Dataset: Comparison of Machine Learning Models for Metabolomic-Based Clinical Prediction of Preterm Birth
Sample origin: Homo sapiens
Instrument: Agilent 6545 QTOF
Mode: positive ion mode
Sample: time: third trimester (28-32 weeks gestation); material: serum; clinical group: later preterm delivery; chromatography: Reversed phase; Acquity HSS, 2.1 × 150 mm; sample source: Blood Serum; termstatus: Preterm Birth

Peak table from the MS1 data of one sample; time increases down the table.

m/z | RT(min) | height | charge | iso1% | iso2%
334.172 | 2.83 | 1.3e3 | - | - | -
185.042 | 2.83 | 8.8e2 | - | - | -
216.122 | 2.83 | 6.8e2 | - | - | -
240.084 | 2.83 | 8.2e2 | - | - | -
185.078 | 2.84 | 2.4e3 | - | - | -
307.162 | 2.84 | 1.4e3 | - | - | -
147.052 | 2.84 | 1.3e3 | - | - | -
61.007 | 2.84 | 1.5e3 | - | - | -
88.509 | 2.84 | 5.2e2 | - | - | -
299.159 | 2.85 | 1.5e3 | - | - | -
218.174 | 2.85 | 5.3e2 | - | - | -
320.157 | 2.86 | 1.2e3 | - | - | -
130.065 | 2.86 | 8.7e2 | - | - | -
171.063 | 2.87 | 3.6e3 | - | - | -
182.078 | 2.87 | 1.3e3 | - | - | -
224.090 | 2.87 | 1.2e3 | - | - | -
207.088 | 2.87 | 2.2e3 | - | - | -
215.088 | 2.88 | 1.2e3 | - | - | -
167.067 | 2.89 | 2.8e3 | - | - | -
200.071 | 2.89 | 1.3e3 | - | - | -
123.092 | 2.89 | 8.5e2 | - | - | -
221.089 | 2.89 | 6.5e2 | - | - | -
152.107 | 2.89 | 5.2e2 | - | - | -
185.027 | 2.89 | 1.7e3 | - | - | -
158.002 | 2.90 | 1.3e3 | - | - | -
319.138 | 2.90 | 9.5e2 | - | - | -
229.104 | 2.91 | 3.3e3 | - | - | -
244.154 | 2.91 | 2.2e3 | 1 | 13 | -
211.057 | 2.91 | 5.3e2 | - | - | -
302.147 | 2.92 | 1.1e3 | - | - | -
259.074 | 2.92 | 6.5e2 | - | - | -
122.964 | 2.93 | 9.5e2 | - | - | -
273.126 | 2.93 | 5.4e2 | - | - | -
194.078 | 2.93 | 9.5e2 | - | - | -
167.013 | 2.93 | 5.3e2 | - | - | -
126.091 | 2.94 | 7.5e2 | - | - | -
102.091 | 2.94 | 3.2e3 | - | - | -
209.078 | 2.94 | 1.5e3 | - | - | -
133.051 | 2.94 | 6.0e2 | - | - | -
164.068 | 2.95 | 2.1e3 | - | - | -
107.541 | 2.95 | 7.0e2 | - | - | -
172.133 | 2.95 | 5.6e2 | - | - | -
87.028 | 2.95 | 5.5e2 | - | - | -
116.070 | 2.96 | 2.5e3 | - | - | -
117.039 | 2.96 | 2.0e3 | - | - | -
279.074 | 2.96 | 1.6e3 | - | - | -
219.053 | 2.96 | 1.6e3 | - | - | -
125.107 | 2.98 | 2.9e3 | - | - | -
181.047 | 2.98 | 1.3e3 | - | - | -
242.099 | 2.98 | 8.9e2 | - | - | -
108.081 | 2.98 | 8.9e2 | - | - | -
155.068 | 2.98 | 8.8e2 | - | - | -
220.116 | 2.98 | 6.2e2 | - | - | -
273.094 | 2.98 | 1.7e3 | - | - | -
264.613 | 2.98 | 7.9e2 | - | - | -
379.710 | 2.99 | 1.3e3 | 2 | 54 | -
228.120 | 2.99 | 1.9e3 | - | - | -
180.063 | 2.99 | 1.2e3 | - | - | -
395.177 | 2.99 | 6.5e2 | - | - | -
212.128 | 2.99 | 6.3e2 | - | - | -
231.084 | 3.00 | 2.4e3 | - | - | -
223.107 | 3.00 | 8.7e2 | - | - | -
147.031 | 3.01 | 1.3e3 | - | - | -
245.099 | 3.02 | 2.6e3 | 1 | 11 | -
437.311 | 3.02 | 1.7e3 | 1 | 22 | -
337.172 | 3.02 | 8.4e2 | - | - | -
289.125 | 3.02 | 1.0e3 | - | - | -
111.044 | 3.02 | 5.5e2 | - | - | -
226.104 | 3.03 | 1.8e3 | - | - | -
90.507 | 3.03 | 1.1e3 | - | - | -
305.119 | 3.03 | 6.6e2 | - | - | -
173.078 | 3.03 | 1.2e3 | - | - | -
214.143 | 3.03 | 7.4e2 | - | - | -
231.120 | 3.04 | 1.9e3 | - | - | -
170.081 | 3.04 | 1.0e3 | - | - | -
218.138 | 3.04 | 6.5e2 | - | - | -
146.118 | 3.04 | 5.6e2 | - | - | -
232.153 | 3.04 | 3.1e3 | - | - | -
254.099 | 3.05 | 7.1e2 | - | - | -
68.993 | 3.05 | 3.4e3 | - | - | -
238.106 | 3.06 | 8.6e2 | - | - | -
167.067 | 3.07 | 2.4e3 | - | - | -
271.041 | 3.07 | 8.8e2 | - | - | -
257.149 | 3.07 | 6.4e2 | - | - | -
257.099 | 3.07 | 2.0e3 | 1 | 14 | -
192.063 | 3.07 | 7.5e2 | - | - | -
110.011 | 3.08 | 8.3e2 | - | - | -
201.073 | 3.08 | 3.7e3 | - | - | -
185.079 | 3.08 | 2.7e3 | - | - | -
229.068 | 3.08 | 2.4e3 | 1 | 13 | -
176.073 | 3.08 | 2.0e3 | - | - | -
151.040 | 3.08 | 1.5e3 | - | - | -
279.132 | 3.08 | 1.2e3 | - | - | -
130.527 | 3.08 | 1.2e3 | - | - | -
239.088 | 3.08 | 8.7e2 | - | - | -
156.037 | 3.08 | 8.1e2 | - | - | -
186.956 | 3.08 | 5.5e2 | - | - | -
465.245 | 3.08 | 5.3e2 | - | - | -
144.102 | 3.09 | 8.7e2 | - | - | -
279.170 | 3.09 | 5.3e2 | - | - | -
